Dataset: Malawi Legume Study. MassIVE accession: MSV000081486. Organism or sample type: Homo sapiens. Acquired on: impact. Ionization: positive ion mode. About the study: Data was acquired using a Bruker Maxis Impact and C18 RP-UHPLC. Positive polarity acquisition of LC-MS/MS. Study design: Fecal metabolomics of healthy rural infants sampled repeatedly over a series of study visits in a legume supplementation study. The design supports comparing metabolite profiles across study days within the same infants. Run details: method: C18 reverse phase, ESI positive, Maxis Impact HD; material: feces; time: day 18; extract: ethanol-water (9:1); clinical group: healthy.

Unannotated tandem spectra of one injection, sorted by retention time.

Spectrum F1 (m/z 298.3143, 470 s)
strong (>30%): 298.313
medium (5-30%): 112.122 125.101 135.119 151.050 184.885 250.119 257.246 258.248 260.209 270.889 281.108 281.172
weak (<5%): 80.949

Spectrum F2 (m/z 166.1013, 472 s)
strong (>30%): 124.086 166.099
medium (5-30%): 107.061 125.081 125.959 148.086 149.078
weak (<5%): 81.004 83.058 84.962 85.038 109.075 120.079 123.080 150.065

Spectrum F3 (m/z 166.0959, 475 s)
strong (>30%): 124.087 166.098
medium (5-30%): 125.085
weak (<5%): 81.035 82.030 107.059 126.081 126.105 148.082 150.089

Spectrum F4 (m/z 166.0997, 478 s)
strong (>30%): 124.087 166.099
medium (5-30%): 125.086 126.089 148.087
weak (<5%): 84.045 107.060 122.079 147.850 149.065 149.089 150.065

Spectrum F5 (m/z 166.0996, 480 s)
strong (>30%): 124.087 166.099
medium (5-30%): 125.080 148.085
weak (<5%): 123.078 154.032

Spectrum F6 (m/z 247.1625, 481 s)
strong (>30%): 124.087
medium (5-30%): 135.123 161.074 163.099 165.075 165.117 206.147 221.112 221.150

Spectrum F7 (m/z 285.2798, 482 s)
strong (>30%): 285.280
medium (5-30%): 85.097 86.097 95.083 103.077 121.102 123.090 124.088 129.087 131.095 148.932 200.084 205.176 215.202 216.923 238.138 240.894 283.260

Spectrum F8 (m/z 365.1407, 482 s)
strong (>30%): 365.140
medium (5-30%): 90.976 123.115 125.017 226.949 237.081 255.124
weak (<5%): 123.081 158.961 161.094 184.893 202.922 206.893 229.024 243.106 247.051 331.940 363.123

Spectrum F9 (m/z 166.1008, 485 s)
strong (>30%): 124.088 166.099
medium (5-30%): 125.070 125.087
weak (<5%): 83.061 84.062 107.055 109.061 148.067 148.085

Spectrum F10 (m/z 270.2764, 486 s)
strong (>30%): 145.090 149.072 169.126 226.056 228.151 230.139 253.183
medium (5-30%): 167.110 189.118 229.130 231.139

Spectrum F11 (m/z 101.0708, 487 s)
strong (>30%): 101.071
medium (5-30%): 83.086

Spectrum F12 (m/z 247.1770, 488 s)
strong (>30%): 124.087
medium (5-30%): 124.059 125.093 133.979 148.088 149.098 173.107 189.116 189.861 200.868
weak (<5%): 123.843 192.099

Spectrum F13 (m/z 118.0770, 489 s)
strong (>30%): 76.934

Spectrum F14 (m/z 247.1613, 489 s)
strong (>30%): 124.088
medium (5-30%): 80.948 125.094 147.093 165.117 166.080 171.023 172.085 177.992 180.977 183.068 188.099 189.119 205.111 206.148

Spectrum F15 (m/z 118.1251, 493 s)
strong (>30%): 100.114 101.115

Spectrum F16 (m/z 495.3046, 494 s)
strong (>30%): 495.305
medium (5-30%): 87.042 184.077 224.130 226.952 337.105 448.816 493.275
weak (<5%): 83.039 135.004 184.889 195.974 258.893 311.128 339.181 339.295 378.833 444.723

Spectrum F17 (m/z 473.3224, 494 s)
strong (>30%): 249.069 305.131 361.197 417.259 471.337 473.316
medium (5-30%): 80.948 81.021 200.962 250.073 251.056 266.245 276.090 306.141 319.179 362.190 418.264
weak (<5%): 137.005

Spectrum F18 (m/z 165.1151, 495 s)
strong (>30%): 124.088 148.086 165.113
medium (5-30%): 81.042 116.974 122.072 122.085 123.094 125.071 138.112 147.097 149.073 152.078

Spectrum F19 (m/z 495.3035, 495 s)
strong (>30%): 495.304
medium (5-30%): 97.105
weak (<5%): 90.982 137.141 155.002 178.116 187.064 226.958 235.119 242.846 263.970 274.205 293.170 306.142 340.130 376.873 438.331 482.797

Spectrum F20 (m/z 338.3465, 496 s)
strong (>30%): 97.097 117.095 125.135 128.955 142.127 153.133 184.140 193.109 254.867 256.265 262.151 295.140 308.904 321.109 321.267 321.332 322.321 335.093

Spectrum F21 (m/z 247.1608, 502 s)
strong (>30%): 124.087
medium (5-30%): 99.053 108.079 125.091 148.078 161.082 162.090 163.098 173.112 178.006 190.083 220.982 245.141
weak (<5%): 107.059 160.050 165.119 204.982 247.162

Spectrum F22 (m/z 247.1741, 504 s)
strong (>30%): 124.088
medium (5-30%): 101.073 125.091 131.075 163.092 165.114 166.124 189.113 206.146
weak (<5%): 148.087 204.141

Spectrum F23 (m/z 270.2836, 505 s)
strong (>30%): 270.282
medium (5-30%): 101.057 128.072 134.972 159.093 228.116 230.145 233.024 235.183
weak (<5%): 124.088 162.104 217.201 243.168 252.878

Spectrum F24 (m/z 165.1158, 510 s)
strong (>30%): 124.085 165.113
medium (5-30%): 81.042 84.043 107.056 123.090 125.085 148.081
weak (<5%): 149.082 152.011

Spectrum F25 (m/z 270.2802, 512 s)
strong (>30%): 270.282
medium (5-30%): 84.962 148.088 162.106 172.087 179.103 184.088 210.103 212.109 227.126 230.143 254.246 266.005
weak (<5%): 138.051 231.127 233.079 252.125

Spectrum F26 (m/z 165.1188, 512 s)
strong (>30%): 124.087
medium (5-30%): 83.061 107.059 124.048 148.086
weak (<5%): 125.056 125.072 125.089 125.107 132.070 136.069 149.092

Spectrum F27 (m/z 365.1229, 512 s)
strong (>30%): 80.951 140.119 184.884 226.955 248.981 363.201
medium (5-30%): 90.977 129.051 132.985 139.110 158.961 179.068 215.127 255.008 259.223 277.156 298.968 363.160

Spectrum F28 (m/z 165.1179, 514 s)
strong (>30%): 124.086
medium (5-30%): 125.074 148.084 149.099
weak (<5%): 84.043 120.032 123.089

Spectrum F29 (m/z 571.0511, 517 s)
strong (>30%): 571.055
medium (5-30%): 81.031 117.092 175.130 186.125 200.949 215.146 233.181 234.184 300.293 313.207 369.785 521.624 545.866 554.199 562.713 568.565 569.311

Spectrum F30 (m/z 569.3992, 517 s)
strong (>30%): 81.032 179.108 186.123 195.150 229.063 267.179 282.271 284.813 311.710 329.263 362.951 518.545 560.943
medium (5-30%): 215.144 231.166 233.036 372.838 511.148

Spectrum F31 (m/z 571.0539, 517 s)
strong (>30%): 571.051
medium (5-30%): 81.031 101.099 117.090 186.125 211.055 233.181 244.164 291.224 487.323 563.370
weak (<5%): 131.074 172.978 186.035 273.177 398.324 534.661 569.311

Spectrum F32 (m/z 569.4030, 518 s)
strong (>30%): 81.029 117.089 133.084 186.124 215.151 226.948 228.817 247.828 283.288 284.811 287.226 294.912 352.805 360.252 505.342 543.560 566.461 566.565

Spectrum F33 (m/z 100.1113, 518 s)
strong (>30%): 83.085 100.110
medium (5-30%): 82.067

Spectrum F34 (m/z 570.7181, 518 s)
strong (>30%): 570.722
medium (5-30%): 117.091 200.960
weak (<5%): 81.028 90.978 117.073 157.117 175.126 175.957 187.128 232.975 233.177 382.235 409.768 534.324 554.372 563.374 568.556

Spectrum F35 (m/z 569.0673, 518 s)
strong (>30%): 81.030 89.057 148.009 175.128 184.891 186.104 215.141 237.977 244.161 247.823 264.187 282.268 295.901 313.197 342.204 362.850 402.788 524.836

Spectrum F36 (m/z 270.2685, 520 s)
strong (>30%): 130.065 149.085 168.022 171.146 185.091 185.885 189.117 201.079 211.048 214.117 225.096 230.137 231.127 254.244 256.141

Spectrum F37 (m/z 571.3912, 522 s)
strong (>30%): 186.122 571.388
medium (5-30%): 99.081 117.091 175.134 184.887 191.007 247.831 248.163 282.288 300.292 313.198 441.926 503.309 512.962 568.560 569.540 569.575

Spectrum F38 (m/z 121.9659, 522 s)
strong (>30%): 121.965
medium (5-30%): 80.941 83.061 107.059

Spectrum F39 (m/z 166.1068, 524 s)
strong (>30%): 124.086
medium (5-30%): 84.044 123.092 148.089
weak (<5%): 125.090 149.083 156.121

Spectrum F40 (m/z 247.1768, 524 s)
strong (>30%): 124.086
medium (5-30%): 83.061 125.091 148.086 162.906 165.115
weak (<5%): 98.984 158.031 159.093 189.118 196.766 204.123 206.085 218.135 222.987 229.118

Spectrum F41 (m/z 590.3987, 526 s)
strong (>30%): 587.548 590.402
medium (5-30%): 81.032 99.079 117.088 140.067 186.124 233.178 244.168 267.180 284.811 352.800 587.497 588.555 588.889
weak (<5%): 226.953 248.160 587.432

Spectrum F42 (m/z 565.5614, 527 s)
strong (>30%): 282.279 310.311 563.374
medium (5-30%): 158.965 172.811 184.894 186.123 200.957 226.949 233.175 283.291 284.818 286.860 309.330 311.312 326.904 352.794 562.347

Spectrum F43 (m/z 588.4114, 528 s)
strong (>30%): 81.028 117.090 157.108 186.121 215.146 255.156 267.184 284.816 299.141 313.203 331.229 420.780 449.225 586.424
medium (5-30%): 175.129 184.892 352.803 430.844

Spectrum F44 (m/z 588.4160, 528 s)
strong (>30%): 81.031 101.098 117.092 175.132 184.891 186.126 215.148 233.171 244.160 248.167 295.899 299.129 544.984
medium (5-30%): 271.148 286.814 333.178 408.268

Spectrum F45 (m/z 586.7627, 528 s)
strong (>30%): 81.031 117.091 175.135 186.124 267.174 302.208 487.348 583.396 583.888
medium (5-30%): 184.889 206.136 243.941 273.165 305.867 306.211 331.211 337.110 539.700

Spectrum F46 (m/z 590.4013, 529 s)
strong (>30%): 587.550 588.551 590.400
medium (5-30%): 81.031 117.091 184.887 186.125 244.169
weak (<5%): 195.969 215.148 233.175 247.828 273.191 302.211 305.871 582.396 588.369 588.745

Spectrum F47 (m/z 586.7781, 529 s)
strong (>30%): 117.088 175.127 186.122 215.141 244.164
medium (5-30%): 87.974 226.949 233.170 267.175 273.189 284.814 380.248 387.238 421.894 429.278 487.329 560.370 583.451

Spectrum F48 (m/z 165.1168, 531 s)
strong (>30%): 124.086
medium (5-30%): 84.044 107.061 148.085
weak (<5%): 83.049 125.069 141.962 149.085

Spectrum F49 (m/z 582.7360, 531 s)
strong (>30%): 87.043 117.091 184.888 186.116 195.969 255.157 299.306 460.393
medium (5-30%): 146.114 175.130 226.949 272.196 302.201 312.868 349.253 427.269 499.296 541.634

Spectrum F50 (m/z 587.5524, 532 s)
strong (>30%): 587.549
medium (5-30%): 186.124
weak (<5%): 115.075 117.088 215.144 233.174 244.167 247.830 267.177 291.223 299.135 302.208 360.250 409.261 494.897 545.372 583.393 585.387

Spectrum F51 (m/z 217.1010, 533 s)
strong (>30%): 80.945 90.956 90.973 148.070 151.048 175.101 176.127 176.973

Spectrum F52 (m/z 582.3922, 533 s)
strong (>30%): 99.081 117.091 141.106 186.123 195.972 197.084 215.151 233.165 242.157 244.165 247.832 284.812 447.194 552.896 559.355 560.374 564.021 579.895

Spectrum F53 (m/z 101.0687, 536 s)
strong (>30%): 101.069
medium (5-30%): 83.084

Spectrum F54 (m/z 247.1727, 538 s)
strong (>30%): 124.086
medium (5-30%): 125.090 148.089 165.111 220.094
weak (<5%): 149.090

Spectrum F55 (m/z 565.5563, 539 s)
strong (>30%): 282.280 310.310 311.315
medium (5-30%): 158.963 184.891 281.296 283.282 299.302 309.327 327.342 563.376
weak (<5%): 226.947 300.308 547.553 562.326

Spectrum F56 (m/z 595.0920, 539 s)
strong (>30%): 117.091 175.132 236.237 264.274 282.279 576.583 577.566
medium (5-30%): 90.974 118.095 158.962 186.126 195.974 233.175 253.278 263.958 310.316 311.303 346.784

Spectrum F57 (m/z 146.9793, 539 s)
strong (>30%): 123.965
medium (5-30%): 104.043 121.971 133.959 146.981
weak (<5%): 124.965 129.032 130.021

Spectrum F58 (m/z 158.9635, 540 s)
strong (>30%): 90.976
medium (5-30%): 99.101
weak (<5%): 91.972

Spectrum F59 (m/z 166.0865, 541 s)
strong (>30%): 124.087
medium (5-30%): 83.060 84.042 125.070 148.091
weak (<5%): 109.074 124.062 125.089

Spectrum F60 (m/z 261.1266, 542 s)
strong (>30%): 90.974 91.983 125.030 125.070 126.016 132.982 138.097 179.106 189.047 201.131 203.094 244.118
